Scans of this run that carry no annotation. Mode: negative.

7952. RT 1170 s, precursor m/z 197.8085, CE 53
61.9883: 1.000; 91.9925: 0.097; 109.0998: 0.074; 163.9709: 0.083; 188.8553: 0.077

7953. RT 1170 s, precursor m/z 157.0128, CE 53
50.5820: 0.438; 66.6655: 0.472; 76.4106: 0.436; 89.0249: 0.856; 91.9905: 1.000

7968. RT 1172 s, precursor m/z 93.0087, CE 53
59.9903: 0.877; 61.4908: 0.887; 62.5698: 1.000; 63.4874: 0.894; 63.6690: 0.795
69.1995: 0.924; 75.1193: 0.876; 75.2140: 0.929

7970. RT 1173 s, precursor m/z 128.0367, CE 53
50.2596: 0.082; 51.3963: 0.075; 53.5186: 0.067; 83.6017: 0.091; 91.9911: 0.123
101.2415: 0.091; 128.0369: 1.000

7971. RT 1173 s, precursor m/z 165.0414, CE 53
78.9595: 1.000; 80.9976: 0.405; 91.9905: 0.401; 96.9610: 0.839

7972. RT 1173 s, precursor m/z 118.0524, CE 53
56.1908: 0.347; 74.0252: 1.000; 102.5304: 0.456

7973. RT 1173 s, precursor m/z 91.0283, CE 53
54.0406: 0.815; 54.4503: 0.992; 56.6831: 0.771; 57.6894: 0.883; 60.8272: 0.918
67.4057: 0.858; 67.8876: 0.971; 75.1089: 0.876; 78.1209: 0.956; 80.1576: 1.000
86.5657: 0.921

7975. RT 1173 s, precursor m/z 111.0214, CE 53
60.8754: 0.420; 60.9615: 0.293; 78.9595: 0.487; 90.7643: 0.324; 111.0221: 1.000

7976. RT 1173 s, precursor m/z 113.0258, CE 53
68.9958: 1.000; 103.9655: 0.011

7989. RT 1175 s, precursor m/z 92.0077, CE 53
70.3682: 1.000

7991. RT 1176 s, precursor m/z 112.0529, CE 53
51.7130: 0.047; 52.3073: 0.047; 59.5040: 0.046; 85.6993: 0.059; 91.9932: 0.059
95.6094: 0.055; 112.0531: 1.000

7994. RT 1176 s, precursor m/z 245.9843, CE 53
58.3524: 0.023; 61.9883: 1.000; 69.1332: 0.022; 79.8124: 0.020; 91.9697: 0.021
103.0886: 0.024; 144.7519: 0.021

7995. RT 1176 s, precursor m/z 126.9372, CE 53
82.9466: 1.000; 91.9913: 0.171; 116.0854: 0.090

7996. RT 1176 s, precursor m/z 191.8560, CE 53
61.9883: 1.000; 91.9928: 0.074; 145.8637: 0.544; 163.8741: 0.281; 186.2143: 0.062

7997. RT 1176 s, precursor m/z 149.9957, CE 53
57.1192: 0.822; 76.6531: 0.737; 78.9036: 0.735; 91.5485: 0.875; 94.6728: 0.815
116.1115: 0.857; 118.4063: 0.788; 123.6008: 1.000

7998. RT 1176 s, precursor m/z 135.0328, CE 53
59.8890: 0.083; 65.0147: 0.482; 66.0101: 0.170; 87.9122: 0.091; 89.0255: 0.414
92.0264: 1.000; 101.9848: 0.111; 135.0328: 0.651

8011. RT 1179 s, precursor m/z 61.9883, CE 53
61.9884: 1.000

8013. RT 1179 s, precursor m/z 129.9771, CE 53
54.4746: 0.021; 58.5065: 0.025; 61.9883: 1.000; 68.4511: 0.024; 72.1568: 0.032
124.5391: 0.026; 126.4128: 0.028

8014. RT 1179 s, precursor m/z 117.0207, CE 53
73.0297: 1.000; 91.9909: 0.119; 99.0102: 0.125; 99.9268: 0.132; 117.0211: 0.264

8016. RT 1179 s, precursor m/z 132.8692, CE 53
62.9078: 0.091; 68.9958: 0.381; 71.0140: 0.313; 74.9280: 0.104; 91.9899: 0.113
115.0049: 0.281; 132.8692: 1.000

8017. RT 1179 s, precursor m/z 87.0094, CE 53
55.5605: 0.435; 57.8288: 0.466; 60.3519: 0.469; 67.2115: 0.437; 68.9526: 0.511
87.0092: 1.000

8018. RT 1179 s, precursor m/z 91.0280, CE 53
61.0213: 0.972; 69.0781: 0.987; 72.0227: 0.830; 82.1038: 1.000

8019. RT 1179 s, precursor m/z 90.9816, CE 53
51.8970: 0.799; 54.0897: 0.931; 60.0256: 0.797; 65.7128: 1.000; 67.8059: 0.992

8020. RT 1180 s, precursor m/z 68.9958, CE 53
54.9552: 0.861; 57.4635: 0.924; 57.8502: 0.817; 60.5284: 0.802; 65.5100: 1.000

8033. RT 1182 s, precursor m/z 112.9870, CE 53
68.9959: 1.000; 112.9869: 0.037

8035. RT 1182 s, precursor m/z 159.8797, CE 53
61.9883: 0.996; 116.8473: 0.140; 141.8694: 1.000; 159.8798: 0.677

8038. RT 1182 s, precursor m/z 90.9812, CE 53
51.5927: 1.000; 58.7722: 0.950; 65.3535: 0.846; 75.0471: 0.971

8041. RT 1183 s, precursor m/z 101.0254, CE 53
53.3988: 0.810; 58.2172: 0.825; 60.0826: 1.000; 67.4969: 0.856; 71.1253: 0.792
80.2487: 0.903

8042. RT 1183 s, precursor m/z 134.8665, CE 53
52.0220: 0.066; 65.0144: 0.469; 66.0099: 0.159; 89.0250: 0.363; 91.9896: 0.088
92.0263: 1.000; 134.8667: 0.733

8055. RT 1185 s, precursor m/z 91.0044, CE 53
58.1040: 0.778; 66.3963: 1.000

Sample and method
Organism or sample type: Mus musculus
Instrument: Thermo Q Exactive Orbitrap
Study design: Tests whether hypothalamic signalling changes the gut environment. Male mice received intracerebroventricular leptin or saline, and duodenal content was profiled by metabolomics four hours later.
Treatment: vehicle (saline)
Time: 4 h after injection
Material: duodenum intestinal content
Sample: sample source: Intestinal content; chromatography: HILIC; Merck SeQuant ZIC-HILIC (150 x 2.1 mm, 5 µm)
Study: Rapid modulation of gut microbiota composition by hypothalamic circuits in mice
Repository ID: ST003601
